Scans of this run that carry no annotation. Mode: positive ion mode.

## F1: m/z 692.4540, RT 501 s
{"msms": [[692.4542, 100], [117.0947, 5], [175.1367, 5], [607.3688, 3], [447.2931, 2], [103.0440, 2], [689.4447, 2], [433.2435, 2], [663.4529, 2], [157.1265, 2], [233.1789, 2], [389.2563, 2], [375.2045, 2], [331.2096, 2]]}

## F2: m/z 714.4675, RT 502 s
{"msms": [[714.4675, 100], [117.0951, 6], [175.1373, 5], [709.4347, 3], [233.1788, 3], [447.3011, 3], [389.2549, 3], [186.1303, 3], [477.2724, 3], [651.4048, 2], [419.2263, 2], [103.0428, 2], [99.0849, 2], [535.3102, 2]]}

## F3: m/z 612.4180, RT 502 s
{"msms": [[612.4167, 100], [389.2546, 6], [505.3374, 6], [175.1376, 6], [447.2974, 5], [556.7025, 3], [117.0953, 3], [313.2030, 3], [331.2109, 3], [563.3796, 3], [99.0859, 2], [390.2577, 2], [186.1289, 2], [371.2374, 2]]}

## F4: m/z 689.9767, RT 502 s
{"msms": [[175.1362, 100], [117.0954, 57], [233.1793, 46], [313.2023, 46], [389.2520, 46], [433.2453, 45], [447.2974, 45], [186.1286, 44], [686.4529, 37], [630.4185, 36], [375.2010, 36], [103.0428, 35], [505.3368, 31], [630.0837, 31]]}

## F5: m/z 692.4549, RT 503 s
{"msms": [[692.4539, 100], [117.0949, 5], [175.1368, 4], [433.2477, 3], [389.2523, 3], [665.4104, 3], [233.1754, 3], [157.1074, 2], [549.3286, 2], [375.2016, 2], [491.2842, 2], [157.1259, 2], [663.4553, 2], [447.2935, 2]]}

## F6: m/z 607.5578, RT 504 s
{"msms": [[369.3546, 100], [606.0515, 47], [370.3571, 29], [205.1988, 14], [149.1370, 14], [189.1664, 13], [123.1218, 12], [257.2303, 12], [135.1201, 12], [285.2610, 12], [163.1525, 11], [229.2004, 11], [217.1986, 11], [243.2147, 10]]}

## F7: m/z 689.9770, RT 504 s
{"msms": [[117.0952, 100], [175.1384, 90], [686.4688, 61], [233.1783, 44], [607.3694, 40], [157.1249, 35], [186.1290, 30], [103.0418, 29], [665.4069, 29], [635.0820, 26], [630.4176, 26], [447.2929, 26], [663.4651, 24], [491.2841, 23]]}

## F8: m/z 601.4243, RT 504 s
{"msms": [[175.1394, 100], [117.0951, 60], [447.2983, 59], [389.2528, 47], [599.7031, 40], [99.0860, 35], [331.2115, 35], [313.1983, 33], [115.0808, 31], [598.7105, 30], [599.0278, 29], [89.0641, 29], [563.3802, 29], [133.0906, 28]]}

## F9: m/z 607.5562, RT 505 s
{"msms": [[369.3543, 100], [606.0502, 57], [370.3567, 28], [149.1361, 18], [109.1052, 18], [135.1210, 17], [285.2625, 15], [189.1659, 15], [257.2280, 13], [163.1522, 13], [243.2135, 11], [177.1666, 11], [175.1490, 11], [205.1987, 9]]}

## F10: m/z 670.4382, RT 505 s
{"msms": [[670.4384, 100], [117.0953, 6], [175.1368, 4], [447.2628, 4], [668.0645, 3], [641.4421, 3], [505.2960, 3], [233.1789, 3], [389.2561, 3], [641.9405, 3], [157.1282, 2], [610.4037, 2], [621.3814, 2], [186.1253, 2]]}

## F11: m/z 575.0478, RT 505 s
{"msms": [[572.0415, 100], [572.3745, 100], [447.2905, 34], [572.7109, 32], [117.0954, 30], [573.3812, 27], [175.1346, 24], [407.1850, 23], [389.2515, 22], [313.2034, 21], [573.0424, 19], [87.0486, 19], [505.3327, 16], [418.2422, 16]]}

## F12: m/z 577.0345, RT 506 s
{"msms": [[577.0324, 100], [389.2526, 16], [505.3072, 12], [313.2021, 12], [575.3880, 11], [175.1361, 11], [447.2970, 11], [407.1920, 10], [447.2634, 9], [331.2106, 8], [371.2440, 7], [117.0948, 6], [563.3866, 6], [534.3262, 6]]}

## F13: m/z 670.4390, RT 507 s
{"msms": [[670.4383, 100], [117.0941, 6], [175.1354, 4], [641.4379, 4], [668.0613, 3], [447.2583, 3], [563.3408, 3], [117.0587, 3], [505.2963, 2], [389.2198, 2], [389.2527, 2], [157.1067, 2], [186.1282, 2], [621.3768, 2]]}

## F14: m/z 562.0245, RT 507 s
{"msms": [[562.0229, 100], [559.1323, 38], [560.1299, 20], [559.3849, 17], [389.2539, 17], [117.0953, 16], [447.2950, 15], [313.2032, 11], [175.1355, 10], [363.1635, 9], [331.2106, 8], [505.3375, 8], [537.2899, 7], [233.1787, 7]]}

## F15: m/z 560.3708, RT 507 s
{"msms": [[557.7008, 100], [389.2542, 72], [558.0303, 67], [557.3613, 62], [175.1365, 60], [447.2918, 48], [363.1662, 36], [558.3714, 36], [313.2057, 36], [331.2108, 35], [505.3411, 33], [117.0950, 32], [429.2846, 21], [479.2432, 21]]}

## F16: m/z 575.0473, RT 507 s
{"msms": [[572.0429, 100], [572.3727, 88], [572.7091, 67], [573.3776, 19], [175.1369, 18], [117.0938, 17], [389.2542, 16], [573.0406, 15], [571.6945, 13], [331.2148, 12], [371.2479, 11], [505.3320, 10], [313.2017, 9], [447.2957, 9]]}

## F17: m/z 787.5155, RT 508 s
{"msms": [[787.5125, 100], [117.0947, 9], [175.1367, 7], [447.2935, 4], [186.1276, 4], [233.1792, 3], [157.1259, 3], [739.4494, 3], [389.2517, 3], [87.0495, 3], [158.0779, 3], [681.4044, 2], [103.0427, 2], [157.1084, 2]]}

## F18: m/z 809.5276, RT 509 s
{"msms": [[809.5267, 100], [175.1359, 8], [117.0946, 7], [783.4651, 4], [233.1779, 4], [157.1259, 4], [186.1265, 4], [369.3536, 4], [667.3873, 3], [157.1062, 3], [447.2957, 3], [389.2538, 3], [313.1992, 3], [725.4234, 3]]}

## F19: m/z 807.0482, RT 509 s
{"msms": [[117.0942, 100], [803.5349, 89], [175.1364, 71], [157.1263, 43], [803.0404, 40], [233.1779, 35], [667.3885, 30], [389.2545, 30], [99.0831, 29], [157.1075, 29], [447.2943, 26], [725.4266, 25], [804.0235, 25], [609.3490, 24]]}

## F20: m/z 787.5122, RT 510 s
{"msms": [[787.5129, 100], [117.0950, 8], [175.1363, 7], [157.1087, 4], [186.1268, 3], [233.1783, 3], [739.4466, 3], [99.0845, 3], [389.2521, 3], [157.1241, 3], [313.2018, 3], [507.2810, 3], [391.2013, 3], [115.0804, 3]]}

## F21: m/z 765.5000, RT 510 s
{"msms": [[765.4989, 100], [175.1357, 7], [117.0943, 7], [186.1285, 4], [389.2520, 4], [753.4585, 3], [233.1784, 3], [447.2953, 3], [157.1262, 3], [115.0787, 3], [505.3404, 3], [157.1068, 3], [637.3791, 3], [695.4149, 2]]}

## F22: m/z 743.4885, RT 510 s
{"msms": [[743.4856, 100], [117.0945, 7], [175.1347, 5], [233.1792, 5], [389.2517, 5], [651.3882, 4], [505.3361, 3], [563.3802, 3], [215.1483, 3], [157.1062, 3], [447.2936, 3], [593.3475, 3], [477.2712, 3], [683.4577, 3]]}

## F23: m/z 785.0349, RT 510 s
{"msms": [[781.5240, 100], [117.0954, 76], [175.1364, 74], [233.1791, 51], [99.0845, 39], [782.0253, 37], [157.1071, 35], [781.0236, 32], [186.1268, 29], [157.1232, 27], [447.2968, 24], [681.4020, 24], [115.0785, 22], [739.4465, 20]]}

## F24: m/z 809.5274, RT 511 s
{"msms": [[809.5247, 100], [175.1364, 8], [117.0951, 8], [186.1272, 6], [233.1778, 6], [369.3551, 5], [389.2589, 5], [725.4335, 4], [783.4758, 4], [180.0913, 4], [447.2925, 3], [367.3349, 3], [103.0426, 3], [385.3457, 3]]}

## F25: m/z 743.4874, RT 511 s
{"msms": [[743.4868, 100], [117.0952, 6], [175.1362, 5], [99.0847, 3], [157.1068, 3], [361.1858, 3], [389.2538, 3], [709.4411, 3], [447.2975, 3], [103.0438, 3], [186.1283, 3], [331.2088, 2], [651.3995, 2], [477.2671, 2]]}

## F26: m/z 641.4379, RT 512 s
{"msms": [[641.4373, 100], [447.2954, 10], [117.0936, 10], [389.2544, 10], [580.7189, 7], [505.3368, 6], [175.1384, 6], [115.0789, 5], [638.7161, 5], [639.3946, 5], [638.3846, 5], [621.4183, 5], [581.0620, 4], [331.2148, 4]]}

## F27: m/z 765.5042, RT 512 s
{"msms": [[765.4995, 100], [117.0957, 11], [175.1375, 8], [447.2987, 5], [389.2513, 4], [695.4127, 4], [157.1266, 4], [99.0836, 3], [157.1080, 3], [103.0430, 3], [753.4586, 3], [521.2894, 3], [579.3293, 3], [186.1277, 3]]}

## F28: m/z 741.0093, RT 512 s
{"msms": [[117.0948, 100], [175.1355, 90], [233.1764, 47], [389.2537, 46], [737.4882, 45], [419.2253, 41], [651.3983, 38], [447.2921, 38], [186.1290, 37], [99.0836, 33], [157.1237, 32], [467.3152, 31], [157.1109, 31], [593.3498, 30]]}

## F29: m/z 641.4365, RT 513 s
{"msms": [[641.4384, 100], [117.0950, 8], [389.2517, 7], [505.3366, 6], [447.2975, 5], [175.1364, 4], [563.3751, 4], [233.1782, 4], [638.3835, 4], [390.2590, 3], [448.2992, 3], [580.7209, 3], [581.0526, 3], [621.4178, 3]]}

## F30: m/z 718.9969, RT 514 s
{"msms": [[117.0955, 100], [157.1069, 58], [433.2444, 56], [175.1354, 56], [233.1787, 41], [447.2937, 38], [99.0857, 35], [715.4833, 33], [389.2533, 33], [186.1282, 33], [115.0807, 30], [103.0423, 28], [313.1991, 26], [505.3354, 25]]}

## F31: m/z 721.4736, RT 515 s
{"msms": [[721.4754, 100], [117.0954, 8], [175.1367, 6], [549.3304, 4], [718.7843, 4], [389.2551, 3], [233.1768, 3], [718.4631, 3], [103.0434, 3], [505.3373, 3], [491.2830, 3], [607.3694, 3], [447.2968, 3], [157.1217, 3]]}

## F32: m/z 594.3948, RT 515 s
{"msms": [[591.3881, 100], [117.0950, 62], [591.7170, 59], [389.2531, 40], [592.0552, 39], [447.2987, 36], [175.1380, 25], [99.0856, 24], [592.3881, 23], [313.1999, 21], [505.3401, 21], [581.3179, 20], [331.2128, 19], [407.1909, 18]]}

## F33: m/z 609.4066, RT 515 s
{"msms": [[606.3984, 100], [606.0622, 70], [606.7305, 49], [117.0955, 28], [389.2526, 25], [607.0651, 24], [175.1368, 21], [505.3350, 20], [447.2972, 20], [313.2039, 15], [233.1796, 14], [551.3763, 13], [498.2891, 11], [133.0889, 11]]}

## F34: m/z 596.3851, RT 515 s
{"msms": [[596.3817, 100], [447.2908, 11], [389.2539, 11], [117.0950, 9], [103.0435, 9], [407.1935, 9], [581.3197, 8], [505.3327, 8], [563.3463, 7], [175.1379, 7], [313.2022, 6], [331.2124, 5], [87.0502, 4], [186.1267, 4]]}

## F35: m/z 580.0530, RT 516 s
{"msms": [[577.0428, 100], [117.0952, 77], [389.2526, 72], [576.7042, 70], [447.2958, 69], [577.3768, 52], [363.1638, 52], [505.3384, 51], [448.2990, 50], [421.2064, 50], [313.2026, 47], [371.2445, 42], [563.3788, 41], [577.7266, 40]]}

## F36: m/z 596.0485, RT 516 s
{"msms": [[596.0461, 100], [447.2952, 12], [389.2532, 11], [117.0950, 10], [505.3337, 8], [447.2607, 6], [313.1998, 6], [371.2407, 5], [523.2740, 5], [331.2121, 5], [133.0891, 5], [429.2827, 5], [407.1905, 4], [389.2200, 4]]}

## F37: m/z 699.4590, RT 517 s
{"msms": [[699.4600, 100], [697.4218, 6], [117.0956, 6], [175.1382, 5], [697.0919, 5], [697.7568, 5], [639.7576, 4], [133.0905, 3], [389.2192, 3], [447.2962, 3], [563.3463, 3], [447.2641, 3], [313.2046, 3], [639.4247, 3]]}

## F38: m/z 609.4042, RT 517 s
{"msms": [[606.3984, 100], [606.0620, 73], [606.7307, 62], [607.0677, 29], [551.3726, 11], [607.3925, 11], [389.2495, 9], [551.7084, 9], [175.1379, 9], [313.2012, 8], [117.0962, 8], [505.3332, 7], [447.2929, 7], [369.3523, 7]]}

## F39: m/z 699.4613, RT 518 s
{"msms": [[699.4599, 100], [117.0938, 7], [697.4196, 4], [175.1361, 4], [639.4253, 3], [679.4243, 3], [447.2947, 3], [389.2560, 3], [505.2989, 3], [99.0852, 3], [697.0911, 3], [563.3468, 3], [697.7562, 3], [115.0795, 2]]}

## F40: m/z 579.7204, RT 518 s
{"msms": [[576.7070, 100], [577.0462, 97], [577.3776, 68], [447.2936, 29], [175.1354, 26], [117.0938, 23], [389.2500, 23], [363.1700, 21], [331.2147, 20], [577.7141, 18], [576.3635, 17], [537.2869, 14], [505.3404, 14], [313.2005, 12]]}

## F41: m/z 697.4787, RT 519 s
{"msms": [[117.0948, 100], [175.1358, 79], [639.7551, 47], [89.0643, 47], [689.7549, 45], [447.2886, 40], [115.0797, 37], [563.3424, 36], [505.3335, 36], [640.0967, 36], [117.0581, 35], [639.4173, 34], [389.2521, 32], [670.9644, 30]]}

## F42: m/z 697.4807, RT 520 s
{"msms": [[175.1358, 100], [117.0941, 94], [640.0941, 59], [389.2559, 57], [447.2932, 54], [447.2591, 53], [157.1237, 49], [621.3893, 48], [695.0950, 45], [505.2986, 45], [670.9501, 44], [639.4225, 42], [233.1770, 41], [695.4302, 41]]}

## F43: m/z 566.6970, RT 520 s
{"msms": [[566.6932, 100], [447.2930, 16], [389.2495, 13], [117.0957, 12], [371.2442, 10], [505.3243, 10], [563.3731, 9], [233.1786, 8], [493.2604, 8], [255.1623, 8], [331.2143, 6], [99.0849, 6], [349.1796, 6], [115.0809, 6]]}

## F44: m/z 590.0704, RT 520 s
{"msms": [[117.0954, 100], [447.2940, 97], [389.2528, 65], [313.2031, 57], [175.1365, 50], [505.3360, 42], [331.2091, 40], [99.0834, 39], [133.0891, 39], [371.2431, 36], [567.3333, 31], [255.1582, 30], [465.2255, 29], [587.3832, 29]]}

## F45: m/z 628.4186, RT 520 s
{"msms": [[625.3967, 100], [117.0952, 61], [625.7310, 60], [626.0667, 49], [626.3951, 45], [447.2925, 29], [115.0779, 26], [175.1357, 26], [566.3832, 24], [563.3777, 22], [99.0850, 22], [331.2045, 21], [133.0901, 20], [389.2544, 20]]}

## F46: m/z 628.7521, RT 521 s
{"msms": [[625.7399, 100], [625.3995, 73], [626.0682, 67], [626.4122, 67], [447.2941, 63], [117.0950, 61], [175.1373, 54], [87.0477, 35], [115.0805, 35], [593.3857, 33], [103.0414, 31], [563.3733, 31], [313.2014, 29], [626.7211, 25]]}

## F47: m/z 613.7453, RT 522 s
{"msms": [[610.7234, 100], [611.0613, 94], [611.3845, 62], [117.0950, 52], [611.7110, 39], [175.1366, 31], [133.0905, 28], [447.2918, 27], [396.1267, 21], [591.3850, 21], [563.3774, 19], [448.2965, 18], [612.0555, 18], [591.7293, 17]]}

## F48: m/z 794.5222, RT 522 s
{"msms": [[794.5195, 100], [175.1364, 8], [117.0957, 8], [233.1793, 5], [791.5093, 5], [186.1272, 4], [157.1261, 4], [791.8519, 4], [389.2530, 4], [505.3307, 4], [157.1092, 3], [115.0790, 3], [792.5207, 3], [695.4133, 3]]}

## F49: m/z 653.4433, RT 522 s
{"msms": [[595.3969, 100], [175.1359, 96], [117.0950, 95], [447.2938, 79], [650.4114, 77], [389.2529, 72], [596.0634, 66], [595.7357, 65], [133.0903, 65], [115.0803, 61], [650.0860, 60], [99.0853, 59], [313.2002, 48], [233.1750, 47]]}

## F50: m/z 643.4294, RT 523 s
{"msms": [[640.4213, 100], [641.4345, 88], [640.0842, 55], [640.7542, 53], [641.0872, 28], [117.0951, 24], [447.2931, 17], [640.9335, 16], [175.1364, 12], [505.3313, 10], [389.2499, 10], [133.0884, 9], [611.3274, 8], [115.0793, 7]]}

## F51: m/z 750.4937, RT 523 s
{"msms": [[750.4941, 100], [747.8206, 16], [747.4858, 14], [748.1537, 10], [117.0953, 9], [748.4890, 8], [175.1355, 6], [186.1294, 4], [389.2480, 4], [665.4118, 3], [233.1777, 3], [157.1071, 2], [505.3343, 2], [621.4203, 2]]}

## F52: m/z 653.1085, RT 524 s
{"msms": [[117.0953, 100], [447.2895, 72], [175.1361, 68], [595.7360, 57], [157.1258, 54], [650.4097, 50], [595.3947, 46], [505.3389, 46], [649.7430, 44], [331.2142, 44], [133.0897, 40], [651.4052, 39], [650.0833, 38], [597.3085, 36]]}

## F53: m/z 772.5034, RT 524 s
{"msms": [[772.5068, 100], [117.0958, 11], [175.1360, 7], [99.0841, 6], [389.2510, 6], [447.2919, 5], [419.2254, 5], [233.1787, 5], [115.0808, 5], [767.4744, 4], [186.1292, 4], [651.3973, 4], [563.3780, 3], [103.0418, 3]]}

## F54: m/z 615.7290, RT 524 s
{"msms": [[615.7269, 100], [117.0941, 11], [389.2513, 10], [175.1366, 9], [563.3774, 8], [447.2925, 8], [505.2946, 7], [505.3334, 6], [133.0890, 6], [103.0429, 5], [331.2151, 5], [407.1929, 5], [87.0467, 5], [581.3146, 5]]}

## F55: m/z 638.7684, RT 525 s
{"msms": [[117.0957, 100], [175.1375, 93], [389.2523, 93], [447.2915, 83], [133.0902, 82], [89.0636, 59], [233.1771, 53], [505.3378, 49], [115.0790, 49], [563.3773, 46], [99.0846, 44], [636.0665, 41], [177.1166, 40], [495.2443, 40]]}

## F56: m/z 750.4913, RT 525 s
{"msms": [[750.4935, 100], [748.1562, 16], [747.4837, 15], [747.8223, 14], [117.0953, 7], [389.2492, 6], [748.4891, 5], [175.1356, 5], [723.4536, 4], [233.1798, 4], [505.3359, 4], [186.1271, 4], [688.4633, 4], [331.2137, 3]]}

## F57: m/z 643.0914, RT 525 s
{"msms": [[640.4201, 100], [640.0844, 94], [640.7549, 48], [641.4352, 41], [641.0878, 26], [117.0948, 13], [447.2957, 10], [389.2564, 9], [640.9276, 8], [331.2106, 8], [175.1341, 7], [505.3362, 7], [233.1777, 6], [115.0789, 6]]}

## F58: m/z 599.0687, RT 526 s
{"msms": [[596.0577, 100], [596.3912, 74], [596.7207, 64], [117.0948, 53], [447.2957, 52], [389.2549, 51], [597.0586, 38], [505.3381, 35], [313.2009, 34], [115.0799, 27], [595.7100, 26], [363.1638, 26], [331.2099, 26], [175.1366, 22]]}

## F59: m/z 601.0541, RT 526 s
{"msms": [[601.0522, 100], [447.2962, 13], [389.2524, 12], [117.0950, 10], [505.3358, 8], [331.2113, 7], [175.1362, 6], [595.3318, 6], [313.2004, 5], [563.3786, 5], [363.1599, 5], [103.0422, 5], [483.2850, 4], [512.3036, 4]]}

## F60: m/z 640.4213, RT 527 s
{"msms": [[640.4200, 100], [117.0947, 27], [638.7154, 21], [638.3842, 19], [389.2495, 17], [637.9296, 14], [505.3314, 13], [637.4034, 13], [233.1784, 13], [585.3966, 12], [447.2969, 11], [637.7333, 11], [637.6797, 11], [157.1272, 10]]}

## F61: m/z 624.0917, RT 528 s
{"msms": [[117.0952, 100], [389.2550, 84], [175.1374, 83], [621.4146, 72], [622.0320, 69], [447.2973, 66], [505.3369, 63], [563.3782, 56], [99.0852, 55], [331.2125, 52], [133.0899, 48], [437.2404, 40], [553.3189, 40], [87.0484, 39]]}

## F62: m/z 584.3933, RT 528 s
{"msms": [[299.1412, 100], [582.3719, 45], [582.8710, 29], [581.3728, 21], [300.1459, 20], [581.7148, 19], [117.0944, 18], [582.0529, 16], [447.2952, 16], [389.2539, 11], [505.3348, 10], [331.2151, 9], [377.1855, 7], [175.1367, 7]]}

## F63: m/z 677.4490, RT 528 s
{"msms": [[677.4476, 100], [674.4409, 73], [674.0995, 51], [117.0948, 46], [674.7787, 35], [641.4393, 31], [175.1367, 26], [641.9413, 26], [99.0842, 26], [675.0977, 24], [115.0799, 22], [157.1263, 19], [675.4288, 19], [87.0489, 15]]}

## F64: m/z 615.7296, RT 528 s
{"msms": [[615.7297, 100], [117.0955, 23], [389.2522, 20], [447.2936, 17], [505.3377, 15], [175.1374, 13], [313.1988, 10], [115.0786, 9], [613.8964, 8], [87.0487, 8], [407.1912, 7], [331.2104, 7], [596.0641, 7], [233.1814, 7]]}

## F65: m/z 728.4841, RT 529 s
{"msms": [[728.4826, 100], [117.0941, 6], [175.1370, 5], [233.1774, 5], [447.2933, 5], [389.2542, 3], [447.2595, 3], [621.3937, 3], [157.1085, 3], [563.3387, 3], [505.3004, 3], [313.2023, 3], [115.0811, 3], [87.0482, 3]]}

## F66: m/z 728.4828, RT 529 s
{"msms": [[728.4815, 100], [117.0950, 9], [175.1372, 6], [389.2523, 5], [447.2899, 4], [233.1790, 4], [117.0579, 4], [157.1071, 3], [115.0789, 3], [679.4308, 3], [621.3857, 3], [99.0847, 3], [157.1257, 3], [389.2188, 3]]}

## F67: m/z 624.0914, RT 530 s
{"msms": [[117.0952, 100], [621.4225, 94], [622.0306, 87], [505.3383, 76], [447.2974, 71], [175.1364, 70], [563.3746, 63], [553.3196, 61], [133.0905, 60], [389.2558, 57], [621.0660, 55], [331.2148, 54], [620.7327, 53], [157.1263, 50]]}

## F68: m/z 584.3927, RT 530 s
{"msms": [[299.1420, 100], [581.3853, 31], [582.3737, 27], [581.7149, 26], [582.0526, 18], [582.8726, 16], [300.1457, 15], [447.2950, 11], [389.2551, 8], [117.0956, 6], [103.0432, 5], [175.1362, 5], [505.3349, 4], [313.1992, 4]]}

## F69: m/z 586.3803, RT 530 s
{"msms": [[299.1427, 100], [586.3794, 40], [300.1446, 16], [447.2924, 8], [117.0958, 8], [389.2520, 6], [505.3397, 6], [175.1372, 4], [233.1789, 4], [133.0896, 3], [583.3719, 3], [331.2095, 3], [271.1431, 3], [563.3768, 3]]}

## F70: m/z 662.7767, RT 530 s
{"msms": [[659.7663, 100], [659.4368, 82], [660.1003, 63], [117.0947, 47], [175.1368, 41], [447.2925, 35], [659.6915, 25], [660.4379, 24], [389.2504, 24], [157.1240, 22], [621.4122, 21], [177.1161, 19], [659.9481, 18], [371.2432, 17]]}

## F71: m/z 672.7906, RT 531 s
{"msms": [[670.4594, 100], [670.9607, 81], [669.9512, 17], [669.4506, 15], [117.0947, 11], [615.0818, 9], [133.0898, 8], [175.1364, 8], [669.7656, 7], [447.2932, 6], [99.0847, 5], [614.7462, 5], [389.2549, 5], [87.0477, 4]]}

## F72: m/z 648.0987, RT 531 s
{"msms": [[645.0957, 100], [645.4168, 76], [644.7502, 75], [117.0951, 69], [645.7330, 55], [175.1360, 48], [447.2914, 42], [133.0904, 34], [103.0432, 33], [382.1202, 30], [505.3298, 29], [99.0853, 29], [157.1254, 26], [89.0637, 26]]}

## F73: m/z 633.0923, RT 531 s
{"msms": [[630.0695, 100], [630.4048, 78], [631.0710, 54], [117.0956, 50], [630.7378, 38], [175.1375, 29], [610.7353, 27], [631.3937, 27], [505.3362, 25], [133.0911, 25], [611.0685, 25], [447.2983, 23], [115.0804, 21], [571.3896, 21]]}

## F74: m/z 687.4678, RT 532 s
{"msms": [[117.0948, 100], [629.7573, 70], [629.4222, 66], [630.0916, 66], [133.0899, 59], [447.2965, 54], [389.2531, 54], [175.1369, 49], [233.1779, 41], [144.0815, 37], [115.0792, 36], [684.4343, 36], [679.7585, 34], [685.4307, 34]]}

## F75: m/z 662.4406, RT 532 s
{"msms": [[659.7681, 100], [659.4336, 95], [660.1026, 71], [660.4366, 27], [175.1362, 18], [389.2551, 16], [447.2948, 16], [117.0949, 16], [660.7654, 14], [505.3358, 13], [659.0817, 11], [157.1267, 11], [659.6891, 11], [600.4083, 9]]}

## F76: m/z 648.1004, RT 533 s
{"msms": [[645.0901, 100], [644.7554, 60], [645.4289, 42], [117.0956, 39], [447.2957, 32], [175.1361, 26], [645.7601, 25], [389.2526, 22], [115.0797, 21], [505.3371, 18], [133.0899, 15], [646.0726, 15], [99.0846, 14], [563.3727, 12]]}

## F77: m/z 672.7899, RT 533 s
{"msms": [[670.4604, 100], [670.9595, 67], [669.9507, 18], [669.4494, 17], [117.0949, 15], [175.1374, 10], [669.7624, 8], [615.0829, 7], [115.0802, 7], [389.2564, 7], [87.0496, 6], [447.2952, 6], [614.7440, 6], [505.3360, 6]]}

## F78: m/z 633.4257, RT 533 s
{"msms": [[630.4146, 100], [630.0784, 73], [630.7442, 72], [117.0955, 60], [447.2963, 56], [631.3921, 49], [389.2541, 49], [175.1360, 38], [133.0905, 35], [631.0671, 33], [233.1757, 30], [115.0804, 29], [407.1910, 26], [505.3365, 26]]}

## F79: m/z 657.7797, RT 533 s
{"msms": [[175.1364, 100], [654.7580, 92], [117.0959, 86], [563.3773, 86], [447.2962, 84], [177.1172, 82], [133.0911, 78], [655.4335, 75], [233.1794, 72], [655.0891, 70], [505.3314, 68], [99.0850, 57], [115.0791, 56], [655.7666, 55]]}

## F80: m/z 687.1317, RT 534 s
{"msms": [[117.0945, 100], [629.7589, 73], [447.2981, 70], [629.4208, 61], [175.1378, 50], [505.3372, 48], [133.0906, 41], [684.4390, 40], [685.4169, 38], [680.0889, 37], [683.7758, 37], [621.4217, 37], [233.1786, 35], [685.2208, 32]]}

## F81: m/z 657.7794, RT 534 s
{"msms": [[117.0953, 100], [655.4258, 60], [654.7559, 49], [133.0897, 48], [175.1358, 45], [389.2530, 44], [447.2949, 42], [99.0840, 42], [505.3381, 40], [655.0934, 35], [89.0643, 34], [87.0480, 33], [654.4187, 32], [621.4139, 30]]}

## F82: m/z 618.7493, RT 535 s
{"msms": [[615.7319, 100], [117.0947, 83], [615.4028, 80], [616.0646, 70], [447.2909, 62], [389.2517, 61], [616.3940, 56], [175.1356, 55], [563.3742, 48], [505.3343, 46], [371.2414, 45], [99.0849, 40], [616.7294, 33], [363.1651, 30]]}

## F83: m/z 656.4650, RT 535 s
{"msms": [[117.0943, 100], [653.4028, 78], [115.0800, 64], [653.0527, 61], [133.0899, 60], [654.4157, 59], [175.1368, 57], [654.0778, 54], [389.2513, 49], [157.1263, 48], [447.2941, 47], [621.4159, 46], [653.7234, 45], [654.7488, 44]]}

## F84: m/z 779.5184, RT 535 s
{"msms": [[779.5171, 100], [117.0955, 10], [175.1358, 7], [447.2939, 6], [505.3380, 5], [115.0800, 5], [99.0843, 5], [186.1279, 4], [157.1070, 4], [233.1786, 4], [157.1264, 4], [665.4087, 4], [389.2509, 3], [563.3776, 3]]}

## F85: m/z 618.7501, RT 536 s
{"msms": [[615.7366, 100], [615.4008, 86], [389.2529, 76], [117.0955, 74], [616.0698, 62], [447.2959, 59], [331.2121, 42], [505.3362, 42], [103.0434, 37], [563.3767, 34], [175.1356, 32], [363.1656, 31], [313.2003, 30], [616.3977, 29]]}

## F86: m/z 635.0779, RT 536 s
{"msms": [[635.0762, 100], [389.2521, 16], [447.2945, 15], [117.0944, 15], [175.1369, 10], [505.3330, 9], [563.3741, 8], [407.1917, 7], [103.0433, 7], [371.2443, 6], [233.1788, 6], [313.1996, 6], [448.2954, 5], [621.4155, 5]]}

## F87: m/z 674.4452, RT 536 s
{"msms": [[674.4421, 100], [670.9565, 22], [672.7440, 18], [117.0936, 17], [671.4183, 17], [389.2513, 15], [175.1346, 15], [671.4562, 13], [672.4066, 12], [447.2926, 11], [233.1775, 9], [133.0906, 9], [177.1161, 9], [157.1252, 9]]}

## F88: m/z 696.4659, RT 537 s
{"msms": [[175.1367, 100], [117.0944, 99], [447.2937, 75], [389.2531, 67], [563.3782, 55], [233.1779, 52], [505.3352, 45], [115.0796, 40], [157.1230, 36], [621.4230, 36], [693.4436, 32], [133.0900, 31], [99.0848, 31], [693.7821, 29]]}

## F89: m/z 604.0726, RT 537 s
{"msms": [[601.0607, 100], [600.7247, 90], [447.2965, 71], [117.0956, 62], [389.2522, 57], [175.1376, 46], [133.0898, 39], [233.1784, 38], [505.3336, 36], [601.4017, 35], [563.3793, 34], [377.1804, 32], [87.0493, 31], [435.2232, 30]]}

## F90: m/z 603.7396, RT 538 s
{"msms": [[601.0637, 100], [600.7321, 89], [389.2517, 54], [117.0950, 50], [447.2955, 50], [601.3943, 44], [505.3363, 34], [175.1370, 33], [563.3723, 32], [601.7245, 31], [331.2103, 25], [429.2832, 24], [435.2239, 24], [233.1786, 23]]}

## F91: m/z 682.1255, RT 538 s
{"msms": [[175.1368, 100], [117.0946, 85], [679.1047, 82], [679.4425, 72], [99.0841, 47], [115.0795, 47], [678.7734, 46], [133.0889, 38], [659.7716, 37], [233.1765, 34], [157.1263, 33], [659.4327, 33], [87.0474, 32], [103.0443, 32]]}

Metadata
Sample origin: Mus musculus
Acquired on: impact
Infection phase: post
Time: day 21 post-infection
Material: feces
Treatment: Trypanosoma cruzi infection (CL+Luc)
Method: LC-MS C18 positive ESI, maXis Impact
Latitude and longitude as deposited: 32.84 N, 117.26 W
Health: Chagas disease (infected)
Extract: 50% methanol
Keywords: Chagas, fecal, Trypanosoma cruzi
